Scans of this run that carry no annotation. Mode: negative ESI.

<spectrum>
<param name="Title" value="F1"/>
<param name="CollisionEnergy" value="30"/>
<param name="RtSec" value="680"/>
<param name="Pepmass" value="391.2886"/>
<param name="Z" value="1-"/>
<masses>135.8669 304.2455 306.3834 331.2677</masses>
<heights>0.09 0.11 0.09 1.00</heights>
</spectrum>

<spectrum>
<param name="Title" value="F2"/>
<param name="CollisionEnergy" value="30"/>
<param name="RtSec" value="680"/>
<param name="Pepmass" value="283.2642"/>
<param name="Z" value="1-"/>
<masses>201.0251 213.0738 283.2643</masses>
<heights>0.01 0.01 1.00</heights>
</spectrum>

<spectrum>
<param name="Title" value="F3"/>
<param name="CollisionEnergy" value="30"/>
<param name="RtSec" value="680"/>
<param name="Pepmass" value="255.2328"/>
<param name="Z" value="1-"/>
<masses>255.2328 255.2837 255.2966</masses>
<heights>1.00 0.01 0.01</heights>
</spectrum>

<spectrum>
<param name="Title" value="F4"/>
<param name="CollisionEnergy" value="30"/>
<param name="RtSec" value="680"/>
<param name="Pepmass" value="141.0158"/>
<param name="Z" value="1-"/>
<masses>85.5174 116.7164 126.0144 133.9196</masses>
<heights>0.76 0.79 0.82 1.00</heights>
</spectrum>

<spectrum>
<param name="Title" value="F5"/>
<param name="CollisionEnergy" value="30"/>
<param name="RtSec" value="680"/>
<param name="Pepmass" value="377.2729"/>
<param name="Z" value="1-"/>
<masses>79.3320 83.8679 109.6385 123.6853 212.7790 214.2759</masses>
<heights>0.13 0.15 0.14 0.15 0.13 1.00</heights>
</spectrum>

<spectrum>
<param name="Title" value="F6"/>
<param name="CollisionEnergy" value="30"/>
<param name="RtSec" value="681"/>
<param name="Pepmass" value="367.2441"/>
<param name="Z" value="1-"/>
<masses>174.9919 202.9871 217.0023</masses>
<heights>0.31 1.00 0.65</heights>
</spectrum>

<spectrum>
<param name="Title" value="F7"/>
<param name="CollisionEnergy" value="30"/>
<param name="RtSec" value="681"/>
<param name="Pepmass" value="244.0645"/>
<masses>100.9324 115.9195 158.9747 165.9469 166.0321 184.0428 217.9007</masses>
<heights>0.29 0.76 0.22 0.02 0.14 1.00 0.10</heights>
</spectrum>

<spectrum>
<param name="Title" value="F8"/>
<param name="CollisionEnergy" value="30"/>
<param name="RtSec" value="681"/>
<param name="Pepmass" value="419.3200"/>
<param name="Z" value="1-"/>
<masses>159.6852 165.7312 220.6487 240.8499 334.0625 393.0870</masses>
<heights>0.95 0.95 0.97 1.00 1.00 1.00</heights>
</spectrum>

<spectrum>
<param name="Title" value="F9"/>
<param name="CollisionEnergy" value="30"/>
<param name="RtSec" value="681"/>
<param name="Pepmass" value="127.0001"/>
<masses>83.1383 88.0299</masses>
<heights>1.00 0.89</heights>
</spectrum>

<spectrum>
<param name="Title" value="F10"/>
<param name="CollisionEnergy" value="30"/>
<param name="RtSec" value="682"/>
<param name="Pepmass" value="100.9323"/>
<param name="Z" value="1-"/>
<masses>99.9246 100.9323</masses>
<heights>0.64 1.00</heights>
</spectrum>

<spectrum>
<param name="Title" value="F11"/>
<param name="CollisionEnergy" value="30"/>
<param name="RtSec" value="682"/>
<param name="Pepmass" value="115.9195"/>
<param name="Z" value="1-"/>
<masses>89.0134 99.9246 115.9194</masses>
<heights>0.24 0.26 1.00</heights>
</spectrum>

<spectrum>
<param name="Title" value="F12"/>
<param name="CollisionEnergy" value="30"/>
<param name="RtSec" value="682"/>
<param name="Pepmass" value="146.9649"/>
<masses>88.8426 113.4723</masses>
<heights>1.00 0.97</heights>
</spectrum>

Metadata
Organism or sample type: Homo sapiens
Instrument: Thermo Q Exactive HF hybrid Orbitrap
Study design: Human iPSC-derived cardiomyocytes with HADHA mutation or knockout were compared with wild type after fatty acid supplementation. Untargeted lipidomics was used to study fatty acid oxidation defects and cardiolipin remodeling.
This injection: material: iPSC-derived cardiomyocytes; time: 6 days; mass range: lowmz; method: reversed phase C18, negative mode; treatment: fatty acid supplementation; genotype: HADHA mutant
Study: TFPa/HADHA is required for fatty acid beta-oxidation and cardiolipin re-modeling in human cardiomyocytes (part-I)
